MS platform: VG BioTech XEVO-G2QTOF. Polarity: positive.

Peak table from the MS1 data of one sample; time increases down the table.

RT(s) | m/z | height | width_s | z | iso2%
51 | 383.849 | 5.0e2 | 1 | - | -
51 | 383.839 | 7.7e2 | 1 | - | -
51 | 243.184 | 5.6e2 | 1 | - | -
51 | 286.783 | 4.2e2 | 1 | - | -
52 | 335.860 | 7.3e2 | 1 | - | -
52 | 207.012 | 4.1e2 | 2 | - | -
52 | 105.112 | 6.9e2 | 1 | - | -
52 | 345.887 | 4.1e2 | 1 | - | -
52 | 432.924 | 3.4e2 | 1 | - | -
52 | 397.857 | 7.1e2 | 1 | - | -
52 | 336.939 | 4.2e2 | 1 | - | -
52 | 116.034 | 4.2e2 | 1 | - | -
52 | 472.876 | 3.1e2 | 2 | - | -
52 | 298.990 | 7.2e2 | 2 | - | -
52 | 263.924 | 3.3e2 | 1 | - | -
52 | 169.058 | 3.0e2 | 1 | - | -
52 | 310.834 | 5.3e2 | 0 | - | -
52 | 279.048 | 5.1e2 | 2 | - | -
52 | 116.032 | 3.9e2 | 1 | - | -
52 | 74.022 | 3.8e2 | 1 | - | -
52 | 160.093 | 6.3e2 | 1 | - | -
52 | 186.015 | 5.7e2 | 1 | - | -
53 | 184.073 | 6.0e2 | 1 | - | -
53 | 186.011 | 3.7e2 | 1 | - | -
53 | 252.014 | 3.0e2 | 1 | - | -
53 | 336.946 | 5.2e2 | 1 | - | -
53 | 310.823 | 5.1e2 | 1 | - | -
53 | 247.056 | 5.5e2 | 3 | - | -
53 | 285.016 | 3.0e2 | 1 | - | -
53 | 249.034 | 3.7e2 | 2 | - | -
53 | 219.030 | 3.5e2 | 1 | - | -
53 | 113.070 | 3.2e2 | 1 | - | -
53 | 115.086 | 6.0e2 | 1 | - | -
53 | 160.078 | 4.2e2 | 2 | - | -
53 | 223.980 | 3.3e2 | 1 | - | -
54 | 249.040 | 5.0e2 | 1 | - | -
54 | 357.248 | 4.2e2 | 1 | - | -
54 | 186.017 | 3.8e2 | 1 | - | -
54 | 118.086 | 7.4e2 | 2 | - | -
54 | 219.026 | 4.1e2 | 1 | - | -
